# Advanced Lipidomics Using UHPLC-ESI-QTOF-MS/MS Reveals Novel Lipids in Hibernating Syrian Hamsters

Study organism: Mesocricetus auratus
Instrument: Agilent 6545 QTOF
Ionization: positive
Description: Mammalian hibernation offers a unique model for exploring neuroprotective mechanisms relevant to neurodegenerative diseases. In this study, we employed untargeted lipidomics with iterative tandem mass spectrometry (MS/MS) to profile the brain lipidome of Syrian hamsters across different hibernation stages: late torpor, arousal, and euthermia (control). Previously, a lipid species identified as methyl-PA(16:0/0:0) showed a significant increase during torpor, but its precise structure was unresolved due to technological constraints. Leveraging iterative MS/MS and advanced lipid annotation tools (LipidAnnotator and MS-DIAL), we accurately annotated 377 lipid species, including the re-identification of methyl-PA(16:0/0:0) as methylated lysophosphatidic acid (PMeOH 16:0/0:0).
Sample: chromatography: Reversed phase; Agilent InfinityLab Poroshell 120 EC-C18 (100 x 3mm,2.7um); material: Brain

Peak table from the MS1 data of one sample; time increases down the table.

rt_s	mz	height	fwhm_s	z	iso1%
731	614.483	1.3e3	75	-	-
731	599.575	9.8e2	4	-	-
731	823.712	8.4e2	29	-	-
731	657.613	4.6e2	7	-	-
732	603.532	1.8e3	6	1	36
732	622.613	1.4e3	4	-	-
732	598.576	9.3e2	3	-	-
732	163.968	9.0e2	46	-	-
732	604.602	7.5e2	3	-	-
732	872.638	6.9e2	21	-	-
732	607.567	4.4e2	6	-	-
733	644.595	9.0e2	4	-	-
734	668.651	1.4e3	4	1	42
734	776.653	1.2e3	6	1	59
734	934.691	9.1e2	3	1	74
734	824.650	7.3e2	6	-	-
734	847.624	6.8e2	23	-	-
734	797.694	5.9e2	7	-	-
734	625.601	5.0e2	4	-	-
734	888.760	2.1e3	3	1	62
734	857.719	1.6e3	3	1	43
734	629.550	8.0e2	4	-	-
734	784.659	6.2e2	4	-	-
734	128.125	5.6e2	30	-	-
734	829.651	5.3e2	3	-	-
734	874.672	5.0e2	3	-	-
734	950.685	5.0e2	3	-	-
735	821.647	2.0e3	4	1	63
735	790.676	1.7e3	3	1	50
735	798.641	8.6e2	4	-	-
735	656.582	8.1e2	5	1	57
735	611.597	8.0e2	7	-	-
735	811.605	7.1e2	3	1	42
735	794.602	5.7e2	3	-	-
735	837.621	5.1e2	3	-	-
735	732.696	4.7e2	3	-	-
736	772.621	1.5e3	4	1	50
736	589.530	1.1e3	18	-	-
736	842.711	1.1e3	4	1	58
736	878.704	1.0e3	5	1	65
736	824.711	8.6e2	14	-	-
736	841.716	8.6e2	5	-	-
736	856.721	6.7e2	5	-	-
736	922.310	5.1e2	3	-	-
736	169.170	5.0e2	15	-	-
736	697.611	1.0e3	10	1	49
736	1052.766	7.8e2	2	1	80
736	809.698	7.3e2	23	-	-
736	608.610	4.5e2	18	-	-
736	841.722	7.6e2	7	-	-
736	696.647	6.8e2	6	-	-
736	920.310	4.9e2	3	-	-
737	1114.850	1.1e3	3	1	72
737	590.535	5.8e2	22	-	-
737	921.311	4.7e2	4	-	-
737	1056.800	7.3e2	3	1	85
737	862.710	6.9e2	4	1	79
737	840.725	5.8e2	3	-	-
737	892.676	4.9e2	4	-	-
737	607.612	4.9e2	11	-	-
737	784.668	4.5e2	7	-	-
737	902.732	1.4e3	6	1	65
737	928.746	8.1e2	4	1	59
737	568.562	7.0e2	11	-	-
737	1024.842	5.3e2	3	-	-
737	395.356	4.7e2	19	-	-
737	935.717	4.7e2	3	-	-
738	818.662	1.4e3	4	1	49
738	724.656	8.9e2	2	-	-
738	890.585	4.5e2	24	-	-
739	866.660	9.7e2	6	1	63
739	826.710	6.0e2	4	-	-
739	624.617	1.7e3	25	1	32
739	672.626	1.4e3	4	1	49
739	682.681	1.0e3	3	1	45
739	991.936	6.0e2	15	-	-
739	810.704	5.3e2	5	-	-
739	796.698	4.8e2	12	-	-
739	650.644	2.1e3	4	-	-
739	1054.297	2.0e3	3	-	-
739	1064.836	1.9e3	4	1	61
739	1006.784	1.6e3	5	1	75
739	848.694	6.2e2	3	-	-
739	596.577	6.2e2	5	-	-
739	863.658	5.4e2	3	1	78
739	1028.765	5.3e2	3	-	-
739	566.566	5.3e2	21	-	-
740	128.126	5.3e2	10	-	-
740	684.625	5.0e2	4	-	-
741	1015.819	9.4e2	3	-	-
741	956.769	7.9e2	3	1	86
741	636.633	7.5e2	4	-	-
741	367.335	6.5e2	41	-	-
741	662.642	5.1e2	4	-	-
741	1091.855	4.8e2	3	-	-
741	726.707	8.7e2	4	1	57
741	1014.814	8.3e2	3	-	-
741	1032.798	7.7e2	4	1	63
741	1066.849	7.4e2	5	1	65
741	1008.795	6.8e2	5	1	57
